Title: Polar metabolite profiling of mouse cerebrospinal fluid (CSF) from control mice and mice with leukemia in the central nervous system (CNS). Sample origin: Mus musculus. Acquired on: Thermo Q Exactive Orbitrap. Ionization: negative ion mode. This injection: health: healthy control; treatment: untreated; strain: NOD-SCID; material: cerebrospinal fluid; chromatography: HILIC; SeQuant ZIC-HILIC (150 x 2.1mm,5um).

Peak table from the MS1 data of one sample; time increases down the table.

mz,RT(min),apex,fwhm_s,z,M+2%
75.009,18.25,1.3e6,5,-,-
94.993,18.47,6.0e5,39,-,-
127.004,18.58,6.1e5,28,-,-
101.024,18.77,6.0e5,34,-,-
257.982,18.88,8.8e5,3,-,-
396.961,18.88,7.8e5,6,-,-
334.897,18.93,2.0e6,3,1,-
400.869,18.93,1.9e6,3,-,-
228.932,18.93,1.8e6,3,1,1
294.904,18.93,1.6e6,3,1,-
416.948,18.93,9.0e5,3,-,-
440.861,18.93,8.8e5,3,-,-
268.925,18.93,7.8e5,3,-,-
612.800,18.93,4.8e5,5,-,-
506.833,18.93,4.8e5,4,-,-
456.940,18.93,4.2e5,3,-,-
100.986,18.94,1.7e6,54,-,-
128.035,18.96,2.0e6,39,-,-
75.009,18.99,1.4e6,85,-,-
94.993,18.99,7.4e5,34,-,-
109.041,18.99,6.9e5,66,-,-
306.986,19.01,1.6e6,3,1,9
416.948,19.01,9.2e5,3,-,-
257.982,19.01,5.7e5,3,1,-
127.004,19.02,5.9e5,28,-,-
94.993,19.18,7.8e5,11,-,-
101.024,19.24,5.8e5,31,-,-
257.982,19.24,4.0e5,3,1,-
128.035,19.32,1.8e6,7,-,-
129.019,19.32,1.6e6,23,-,-
94.993,19.43,8.2e5,11,-,-
394.966,19.47,4.3e6,4,1,8
128.035,19.65,2.0e6,21,-,-
129.019,19.65,1.6e6,90,-,-
99.009,19.73,8.0e5,13,-,-
99.009,19.92,7.9e5,46,-,-
109.041,19.92,6.3e5,39,-,-
123.056,19.95,7.5e5,30,-,-
100.986,20.03,9.9e5,20,-,-
100.986,20.19,8.2e5,18,-,-
128.035,20.22,2.0e6,44,-,-
75.009,20.30,1.4e6,21,-,-
127.004,20.33,4.8e5,13,-,-
116.929,20.36,5.0e5,126,-,-
100.986,20.60,7.5e5,23,-,-
128.035,20.63,1.9e6,13,-,-
94.993,20.69,1.2e6,82,-,-
75.009,20.71,1.5e6,15,-,-
123.057,20.71,7.0e5,16,-,-
127.004,20.71,5.3e5,16,-,-
80.965,20.77,6.6e5,20,-,-
